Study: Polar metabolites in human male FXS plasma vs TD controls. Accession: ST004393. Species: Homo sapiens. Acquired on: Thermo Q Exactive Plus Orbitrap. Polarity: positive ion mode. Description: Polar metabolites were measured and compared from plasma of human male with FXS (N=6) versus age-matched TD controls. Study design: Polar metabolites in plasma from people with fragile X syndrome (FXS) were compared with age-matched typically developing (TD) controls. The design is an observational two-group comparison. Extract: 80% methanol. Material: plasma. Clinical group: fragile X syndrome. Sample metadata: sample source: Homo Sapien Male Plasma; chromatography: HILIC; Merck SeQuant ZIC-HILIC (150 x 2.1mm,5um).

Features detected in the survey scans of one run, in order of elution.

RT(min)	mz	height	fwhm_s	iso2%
5.87	372.318	1.7e5	261	-
5.87	191.102	1.3e5	13	-
5.87	190.077	1.3e5	10	-
5.87	189.068	8.0e4	9	-
5.87	364.201	6.8e4	7	-
5.89	416.373	1.2e5	93	-
5.89	216.084	1.1e5	14	-
5.89	258.108	1.0e5	16	-
5.91	126.066	2.0e5	23	-
5.91	183.092	1.9e5	24	-
5.91	179.154	1.7e5	21	-
5.91	267.112	8.8e4	20	-
5.91	221.092	8.7e4	43	-
5.91	108.045	6.8e4	43	-
5.94	155.154	1.2e5	71	-
5.94	143.118	1.1e5	73	-
5.94	137.107	9.1e4	14	-
5.96	202.155	6.4e4	29	-
5.99	100.051	3.1e5	16	-
5.99	280.139	1.7e5	16	-
5.99	170.096	1.1e5	10	-
5.99	136.043	8.7e4	11	-
5.99	101.116	7.1e4	14	-
5.99	215.081	6.9e4	19	-
5.99	248.169	6.7e4	33	-
5.99	116.144	6.6e4	27	-
5.99	227.102	6.2e4	7	-
5.99	91.095	6.0e4	11	-
6.01	246.108	1.8e5	14	-
6.01	121.040	1.6e5	14	-
6.01	199.063	1.6e5	13	-
6.01	197.092	1.0e5	44	-
6.01	270.217	9.5e4	34	-
6.01	302.121	7.2e4	16	-
6.01	175.108	7.2e4	36	-
6.01	207.017	6.1e4	9	-
6.01	167.101	5.6e4	13	-
6.01	213.065	5.6e4	10	-
6.01	188.139	5.3e4	9	-
6.03	161.128	2.1e5	21	-
6.03	134.118	8.8e4	69	-
6.03	136.076	5.2e4	21	-
6.06	178.086	2.9e5	14	-
6.06	199.107	1.4e5	70	-
6.06	171.076	9.5e4	24	-
6.06	112.040	7.2e4	27	-
6.06	176.011	6.4e4	10	-
6.08	130.061	4.0e5	13	-
6.08	169.076	3.1e5	29	-
6.08	128.954	1.7e5	29	-
6.08	136.087	1.5e5	60	-
6.08	204.087	1.2e5	51	-
6.08	201.087	9.0e4	27	-
6.08	142.050	8.0e4	47	-
6.08	200.128	7.6e4	13	-
6.08	199.086	7.6e4	34	-
6.10	113.071	2.9e5	90	-
6.10	163.098	1.2e5	50	-
6.10	186.076	7.9e4	33	-
6.10	355.368	6.7e4	13	-
6.10	200.139	6.2e4	14	-
6.13	75.100	3.7e5	180	-
6.13	141.051	1.0e5	33	-
6.13	158.165	6.9e4	24	-
6.13	119.060	6.0e4	10	-
6.13	261.121	4.9e4	7	-
6.15	111.055	5.0e5	26	-
6.15	70.066	4.6e5	46	-
6.15	159.076	2.8e5	23	-
6.15	190.107	2.4e5	56	-
6.15	142.097	2.4e5	60	-
6.15	128.082	1.8e5	59	-
6.15	99.056	1.4e5	99	-
6.15	237.196	1.1e5	77	-
6.15	246.094	7.9e4	9	-
6.15	212.105	7.5e4	16	-
6.15	114.078	7.2e4	40	-
6.15	116.118	6.7e4	24	-
6.15	405.199	6.6e4	21	-
6.15	257.113	5.5e4	24	-
6.15	147.091	5.2e4	17	-
6.15	112.112	5.1e4	13	-
6.18	158.129	4.0e5	97	-
6.18	144.113	3.8e5	96	-
6.18	267.058	2.1e5	13	-
6.18	131.082	1.8e5	20	-
6.18	244.049	1.3e5	14	-
6.18	228.071	1.3e5	13	-
6.18	116.082	7.5e4	17	-
6.18	209.149	7.4e4	20	-
6.18	200.058	5.5e4	10	-
6.20	150.077	3.7e5	63	-
6.20	204.134	2.1e5	16	-
6.20	244.079	1.7e5	37	-
6.20	182.048	1.6e5	14	-
6.20	280.186	9.7e4	23	-
6.20	180.102	8.3e4	26	-
6.20	224.113	8.1e4	16	-
6.20	216.084	7.5e4	26	-
6.20	295.128	7.2e4	10	-
6.20	212.105	7.2e4	9	-
6.20	255.243	6.1e4	24	-
6.22	123.092	2.1e5	71	-
6.22	261.144	1.5e5	16	-
6.22	215.139	9.3e4	46	-
6.22	179.118	8.2e4	26	-
6.22	130.097	8.1e4	56	-
6.22	167.093	8.0e4	47	-
6.22	170.117	6.9e4	21	-
6.25	225.131	2.7e5	124	-
6.25	137.071	2.0e5	148	-
6.25	172.133	7.6e4	10	-
6.25	157.170	6.3e4	23	-
6.25	127.058	5.2e4	16	-
6.27	142.106	1.2e5	63	-
6.27	190.050	7.2e4	37	-
6.27	316.175	6.9e4	10	-
6.30	74.024	2.3e5	14	-
6.30	248.212	1.1e5	27	-
6.30	71.061	1.0e5	44	-
6.30	172.144	7.1e4	23	-
6.30	207.124	6.3e4	11	-
6.32	89.108	1.9e5	99	-
6.32	82.014	8.0e4	34	-
6.32	230.121	7.5e4	19	-
6.32	196.108	7.5e4	10	-
6.32	177.095	7.0e4	29	-
6.32	179.081	6.6e4	26	-
6.34	105.074	3.7e5	16	-
6.34	219.134	2.3e5	16	-
6.34	99.092	2.3e5	86	-
6.34	162.076	2.1e5	14	-
6.34	151.086	1.6e5	80	-
6.34	210.112	9.9e4	70	-
6.34	249.144	8.1e4	40	-
6.34	75.056	5.1e4	7	-
6.37	127.050	3.7e5	14	-
6.37	178.107	3.0e5	13	-
6.37	257.074	2.3e5	13	-
6.37	122.071	1.4e5	73	-
6.37	185.165	9.1e4	64	-
6.37	180.088	8.6e4	63	-
6.37	187.144	8.5e4	33	-
6.37	188.092	8.0e4	46	-
6.37	170.082	7.9e4	27	-
6.37	116.127	7.6e4	36	-
6.37	245.149	6.5e4	24	-
6.37	103.087	6.5e4	37	-
6.39	198.053	1.5e5	11	-
6.39	118.073	1.2e5	11	-
6.39	183.079	9.7e4	43	-
6.39	301.110	6.3e4	10	-
6.39	183.160	5.6e4	16	-
6.42	118.082	3.4e5	29	-
6.42	171.090	3.3e5	14	-
6.42	96.081	2.8e5	208	-
6.42	284.196	1.5e5	61	-
6.42	118.099	1.3e5	16	-
6.42	112.100	1.3e5	16	-
6.42	184.108	1.1e5	66	-
6.42	304.175	9.2e4	16	-
6.42	118.093	8.3e4	16	-
6.42	182.084	8.3e4	39	-
6.42	261.121	7.8e4	6	-
6.42	152.057	6.2e4	20	-
6.42	208.048	5.5e4	13	-
6.44	76.095	5.0e5	11	-
6.44	145.097	3.1e5	21	-
6.44	120.091	3.0e5	17	-
6.44	196.063	2.1e5	14	-
6.44	616.176	1.8e5	14	-
6.44	198.079	1.6e5	57	-
6.44	120.093	1.1e5	13	-
6.44	212.105	9.4e4	10	-
6.44	154.053	9.2e4	69	-
6.44	703.574	9.1e4	49	-
6.44	173.092	8.7e4	50	-
6.44	224.139	8.2e4	17	-
6.44	383.217	7.8e4	23	-
6.44	202.108	7.5e4	31	-
6.44	106.053	7.4e4	37	-
6.44	786.599	6.9e4	16	-
6.44	82.066	6.8e4	37	-
6.44	263.081	6.7e4	16	-
6.44	161.092	6.0e4	21	-
6.44	96.068	5.8e4	13	-
6.44	161.096	5.5e4	20	-
6.46	160.133	2.0e5	16	-
6.46	238.086	1.6e5	14	-
6.46	298.161	1.4e5	14	-
6.46	520.508	1.4e5	49	-
6.46	152.082	1.3e5	44	-
6.46	316.190	1.3e5	44	-
6.46	246.181	1.1e5	14	-
6.46	212.084	1.1e5	23	-
6.46	758.567	1.0e5	39	-
6.46	220.133	9.9e4	70	-
6.46	133.076	9.8e4	46	-
6.46	336.120	8.2e4	10	-
6.46	216.123	8.0e4	26	-
